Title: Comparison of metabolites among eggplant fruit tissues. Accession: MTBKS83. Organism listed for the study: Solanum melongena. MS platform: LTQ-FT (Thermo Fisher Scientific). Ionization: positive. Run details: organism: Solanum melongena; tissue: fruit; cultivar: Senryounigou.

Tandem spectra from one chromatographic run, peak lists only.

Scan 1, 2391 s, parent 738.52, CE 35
595.50 (29), 597.52 (999), 598.46 (375)

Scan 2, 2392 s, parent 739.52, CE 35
595.52 (24), 597.49 (999), 598.47 (408), 599.46 (97)

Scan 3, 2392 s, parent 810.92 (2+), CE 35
665.82 (88), 666.69 (128), 680.10 (590), 681.14 (123), 722.62 (154), 736.63 (999), 737.60 (197), 788.15 (116), 793.10 (69), 794.01 (59), 1065.50 (117), 1164.55 (204), 1165.64 (109), 1221.63 (82)

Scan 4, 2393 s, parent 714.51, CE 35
516.99 (13), 534.60 (31), 573.49 (999), 574.57 (417), 600.46 (39), 601.42 (74), 602.53 (35), 695.70 (32), 696.46 (171)

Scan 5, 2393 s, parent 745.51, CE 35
335.27 (145), 353.49 (52), 572.74 (325), 573.47 (999), 601.49 (44), 602.40 (140), 603.57 (104), 651.86 (70), 675.26 (50), 679.94 (66), 694.32 (170), 726.42 (127), 727.25 (171), 728.65 (44)

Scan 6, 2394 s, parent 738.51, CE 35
595.42 (26), 597.50 (999), 598.50 (301)

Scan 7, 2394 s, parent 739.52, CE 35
595.43 (29), 597.50 (999), 598.53 (379), 599.59 (87)

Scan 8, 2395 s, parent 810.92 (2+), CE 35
666.09 (171), 680.05 (664), 681.13 (144), 722.41 (124), 723.07 (89), 736.63 (999), 737.59 (245), 788.08 (144), 793.24 (117), 1065.51 (94), 1164.57 (239), 1165.50 (98), 1221.68 (79), 1222.63 (70)

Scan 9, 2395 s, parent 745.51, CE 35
261.32 (68), 335.29 (121), 571.83 (85), 572.86 (259), 573.65 (999), 574.48 (64), 592.13 (75), 601.63 (130), 602.34 (125), 657.23 (117), 694.25 (64), 726.37 (108), 727.26 (240), 732.23 (155)

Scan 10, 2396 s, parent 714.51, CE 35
534.42 (48), 573.45 (999), 574.54 (445), 600.63 (55), 601.56 (94), 602.53 (29), 695.84 (44), 696.44 (187)

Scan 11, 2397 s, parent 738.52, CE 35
595.59 (34), 597.49 (999), 598.51 (285)

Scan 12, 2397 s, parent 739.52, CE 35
595.50 (29), 596.90 (70), 597.51 (999), 598.45 (387), 599.47 (88)

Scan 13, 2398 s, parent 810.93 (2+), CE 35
665.85 (69), 666.59 (135), 679.85 (415), 680.61 (384), 722.62 (157), 736.60 (999), 737.50 (177), 738.20 (61), 788.10 (189), 793.55 (74), 1065.47 (99), 1164.56 (197), 1165.55 (137), 1221.65 (78)

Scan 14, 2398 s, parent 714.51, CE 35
517.34 (12), 534.36 (21), 573.43 (999), 574.47 (332), 600.39 (43), 601.50 (87), 602.61 (30), 695.85 (47), 696.49 (129), 697.53 (12)

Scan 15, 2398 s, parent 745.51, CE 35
353.30 (81), 415.33 (65), 445.03 (127), 571.67 (161), 572.63 (148), 573.43 (999), 600.44 (72), 601.63 (70), 633.49 (68), 656.26 (65), 694.36 (273), 695.30 (67), 709.68 (106), 727.07 (196)

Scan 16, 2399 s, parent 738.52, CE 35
595.52 (39), 597.47 (999), 598.47 (317)

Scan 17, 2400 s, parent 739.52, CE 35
595.55 (28), 597.46 (999), 598.47 (360), 599.54 (110)

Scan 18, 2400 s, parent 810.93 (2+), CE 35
666.14 (311), 680.05 (999), 680.91 (148), 722.39 (179), 723.08 (151), 736.33 (930), 736.98 (797), 737.66 (279), 788.10 (379), 1065.55 (187), 1164.62 (371), 1165.55 (190), 1166.52 (107), 1221.67 (143)

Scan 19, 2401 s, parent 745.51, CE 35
313.38 (86), 335.39 (73), 377.48 (70), 572.43 (463), 573.56 (999), 600.93 (67), 601.70 (155), 602.53 (106), 647.92 (114), 680.62 (112), 694.59 (82), 727.11 (119), 727.78 (63), 729.13 (77)

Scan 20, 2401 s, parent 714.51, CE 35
516.36 (10), 534.54 (26), 573.49 (999), 574.55 (318), 600.52 (37), 601.59 (83), 602.67 (35), 695.35 (19), 696.45 (109)

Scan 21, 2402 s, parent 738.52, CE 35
595.56 (26), 597.44 (999), 598.45 (350)

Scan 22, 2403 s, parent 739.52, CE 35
595.47 (36), 597.51 (999), 598.50 (434), 599.51 (128), 721.43 (11)

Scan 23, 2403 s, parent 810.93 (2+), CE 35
665.88 (245), 666.72 (194), 679.86 (721), 680.63 (469), 723.07 (149), 727.74 (141), 736.36 (895), 737.16 (999), 788.12 (238), 792.88 (108), 793.56 (140), 1164.61 (251), 1165.48 (166), 1221.55 (120)

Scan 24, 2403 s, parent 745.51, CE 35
335.18 (103), 572.41 (200), 573.54 (999), 574.58 (92), 600.66 (57), 601.74 (62), 602.50 (92), 603.63 (53), 610.28 (34), 635.02 (32), 646.95 (39), 657.46 (136), 694.33 (89), 727.42 (175)

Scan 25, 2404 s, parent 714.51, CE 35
261.12 (13), 534.38 (13), 571.38 (13), 573.45 (999), 574.48 (369), 598.58 (12), 600.60 (67), 601.52 (83), 602.57 (26), 695.09 (15), 696.36 (153)

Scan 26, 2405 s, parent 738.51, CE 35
595.52 (32), 597.49 (999), 598.49 (329)

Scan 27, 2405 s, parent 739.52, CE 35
595.46 (26), 597.46 (999), 598.47 (409), 599.55 (69)

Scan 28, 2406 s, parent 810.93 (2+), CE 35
666.16 (214), 680.07 (838), 680.89 (111), 722.61 (167), 736.63 (999), 737.55 (193), 788.08 (175), 793.37 (114), 1065.51 (98), 1164.61 (221), 1165.62 (121), 1166.60 (70), 1221.65 (89), 1222.61 (71)

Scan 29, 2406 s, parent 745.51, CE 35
313.48 (69), 317.48 (176), 335.31 (120), 343.12 (70), 572.17 (88), 572.95 (232), 573.56 (999), 583.09 (82), 601.53 (101), 602.62 (94), 633.51 (76), 694.44 (203), 727.15 (164), 728.67 (145)

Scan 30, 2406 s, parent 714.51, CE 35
534.58 (14), 571.62 (12), 573.48 (999), 574.60 (303), 600.66 (38), 601.55 (94), 602.66 (36), 695.84 (32), 696.45 (112)
